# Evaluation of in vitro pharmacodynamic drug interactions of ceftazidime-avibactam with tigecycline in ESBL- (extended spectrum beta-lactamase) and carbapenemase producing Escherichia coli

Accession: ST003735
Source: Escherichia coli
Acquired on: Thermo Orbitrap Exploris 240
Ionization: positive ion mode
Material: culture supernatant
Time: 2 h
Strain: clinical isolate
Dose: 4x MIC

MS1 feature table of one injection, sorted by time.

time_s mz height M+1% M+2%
62 268.1290 8.0e5 - -
62 548.2837 7.4e5 - -
62 679.4366 6.9e5 - -
62 574.4172 6.2e5 - -
63 314.2072 4.0e6 16 -
63 242.1862 3.8e6 16 -
63 338.2047 2.6e6 17 -
63 366.1787 1.3e6 22 -
63 354.1786 1.3e6 - -
63 263.1424 1.1e6 - -
63 88.1119 1.1e6 - -
63 631.4383 9.6e5 36 -
63 665.4200 7.3e5 - -
63 641.4223 7.1e5 - -
64 332.2178 4.7e6 - -
64 199.1440 2.4e6 - -
65 336.1916 1.7e6 - -
65 544.3700 1.0e6 26 -
65 546.3857 6.9e5 - -
70 155.0814 1.9e6 10 -
73 132.0654 2.8e6 - -
76 120.0806 1.2e6 - -
77 594.3971 7.1e5 39 -
78 566.3654 6.9e5 34 -
79 154.0861 3.8e6 - -
84 147.1127 9.6e5 - -
84 299.2326 6.6e5 - -
85 304.2996 4.0e6 - -
86 154.0861 5.3e6 - -
86 315.2275 1.1e6 - -
86 354.2385 1.1e6 23 -
86 347.2325 8.1e5 - -
86 144.9820 6.6e5 - -
86 333.2163 6.5e5 - -
87 340.2228 6.2e6 18 -
87 370.2698 3.3e6 22 -
87 341.2068 8.3e5 - -
87 362.2046 5.8e5 - -
88 297.2170 2.2e6 20 -
88 283.2013 9.2e5 - -
88 251.1415 5.8e5 - -
89 301.2119 3.2e6 17 -
89 327.1912 1.4e6 16 -
89 252.1474 1.1e6 - -
89 400.2803 7.1e5 - -
90 282.1810 2.4e6 - -
90 398.2284 8.2e5 - -
90 594.3840 5.9e5 - -
91 154.0861 7.3e6 8 -
91 356.2542 4.5e6 20 -
91 195.1127 3.0e6 12 -
91 325.1756 2.2e6 18 -
91 467.3225 2.1e6 - -
91 365.1858 2.0e6 - -
91 344.2434 1.9e6 - -
91 386.2648 9.9e5 - -
91 112.1120 9.5e5 - -
91 305.3029 9.4e5 - -
91 313.1544 7.3e5 - -
92 368.2542 5.4e6 18 -
92 331.2014 5.0e6 23 -
92 287.1963 4.4e6 16 -
92 144.1018 3.9e6 - -
92 268.1654 1.1e6 - -
92 315.1737 6.5e5 - -
92 317.1855 5.9e5 - -
93 191.1541 4.7e6 11 -
93 363.2275 2.4e6 25 -
93 312.1915 1.9e6 - -
93 349.2120 1.2e6 - -
93 397.2119 1.1e6 - -
93 181.1334 1.1e6 - -
93 372.2490 1.0e6 - -
93 335.1963 9.6e5 - -
93 184.1330 7.3e5 - -
93 339.1701 7.1e5 - -
93 179.1542 6.6e5 - -
93 269.1858 6.6e5 - -
94 192.1018 6.1e6 - -
94 213.1232 5.8e6 10 -
94 261.1231 5.8e6 12 -
94 243.1702 4.3e6 14 -
94 177.1385 3.2e6 - -
94 323.1421 2.6e6 - -
94 273.1807 2.3e6 20 -
94 453.3069 2.0e6 26 -
94 294.1809 1.7e6 - -
94 188.2008 1.7e6 - -
94 321.1806 1.6e6 - -
94 311.1599 1.5e6 - -
94 370.2334 1.5e6 - -
94 402.2384 1.1e6 - -
94 167.0813 1.1e6 - -
94 316.1653 1.1e6 23 -
94 288.2895 9.7e5 - -
94 195.1226 9.3e5 - -
94 319.1686 8.2e5 - -
94 277.1543 7.6e5 - -
94 384.2490 6.5e5 - -
94 326.1531 6.1e5 - -
94 392.2154 6.1e5 - -
94 428.2752 6.0e5 - -
95 178.0683 5.9e6 - -
95 163.1228 1.4e6 - -
95 152.1262 6.6e5 - -
96 373.1966 1.2e6 21 -
96 86.0599 7.5e5 - -
97 243.1491 2.1e6 19 -
97 171.1126 1.1e6 - -
98 170.1174 3.5e6 8 -
98 381.1630 2.1e6 - -
98 280.1654 2.0e6 16 -
98 397.1369 1.4e6 - -
99 603.3593 3.0e6 31 -
99 515.3436 2.0e6 - -
99 359.2174 1.3e6 - -
99 341.1704 9.4e5 - -
99 188.1280 9.1e5 - -
99 686.3965 8.5e5 - -
99 589.3441 6.0e5 - -
99 257.1495 6.8e6 12 -
99 271.1651 4.3e6 12 -
99 243.1702 3.2e6 - -
99 329.2069 2.8e6 - -
99 416.2389 2.5e6 - -
99 358.2335 2.0e6 - -
99 239.1389 1.3e6 - -
99 279.1322 1.0e6 - -
99 297.1807 7.3e5 - -
99 501.2914 7.3e5 - -
100 552.3387 5.8e6 - -
100 344.2178 4.8e6 21 -
100 315.1912 4.8e6 - -
100 414.2597 2.3e6 - -
100 402.2385 1.7e6 - -
100 400.2441 1.7e6 - -
100 349.1756 1.6e6 - -
100 411.2601 1.6e6 32 -
100 363.1913 1.6e6 - -
100 156.1018 1.4e6 - -
100 420.2492 1.3e6 - -
100 285.1807 1.2e6 - -
100 425.2757 1.1e6 - -
100 386.2074 1.0e6 - -
100 228.1230 9.9e5 - -
100 430.2545 7.8e5 - -
100 450.2231 6.6e5 - -
100 284.1602 5.9e5 - -
101 360.1913 7.6e6 21 -
101 183.0915 7.0e6 - -
101 291.1336 6.6e6 - -
101 247.1110 6.5e6 - -
101 225.1232 6.5e6 8 -
101 324.1916 6.4e6 - -
101 386.2284 6.3e6 - -
101 197.1283 6.1e6 11 -
101 355.1650 5.7e6 - -
101 261.0902 5.7e6 - -
101 334.1759 5.6e6 - -
101 328.1865 5.5e6 20 -
101 72.0806 4.8e6 - -
101 211.1076 4.7e6 - -
101 618.3126 4.7e6 - -
101 390.2021 4.1e6 19 -
101 457.2654 3.1e6 - -
101 183.1127 3.0e6 - -
101 338.2072 2.8e6 - -
101 370.1970 2.5e6 - -
101 330.2021 2.5e6 - -
101 301.1755 2.5e6 - -
101 600.3603 2.4e6 - -
101 602.2846 2.4e6 - -
101 326.1707 2.4e6 - -
101 372.2126 2.3e6 - -
101 293.1492 2.3e6 - -
101 365.1705 2.2e6 - -
101 402.2233 2.2e6 - -
101 452.2176 2.1e6 - -
101 277.1544 2.0e6 - -
101 172.0967 2.0e6 - -
101 347.1960 1.9e6 - -
101 570.3490 1.9e6 30 -
101 208.0967 1.9e6 - -
101 288.1916 1.9e6 - -
101 242.1497 1.8e6 - -
101 377.1705 1.8e6 - -
101 570.3125 1.8e6 - -
101 305.1490 1.8e6 - -
101 343.1992 1.8e6 - -
101 364.1844 1.6e6 - -
101 97.0395 1.6e6 - -
101 337.1757 1.5e6 - -
101 167.0814 1.5e6 - -
101 371.2287 1.5e6 - -
101 329.1705 1.4e6 - -
101 313.1756 1.4e6 - -
101 556.3331 1.4e6 - -
101 287.1599 1.4e6 - -
101 323.1599 1.4e6 - -
101 331.1861 1.3e6 - -
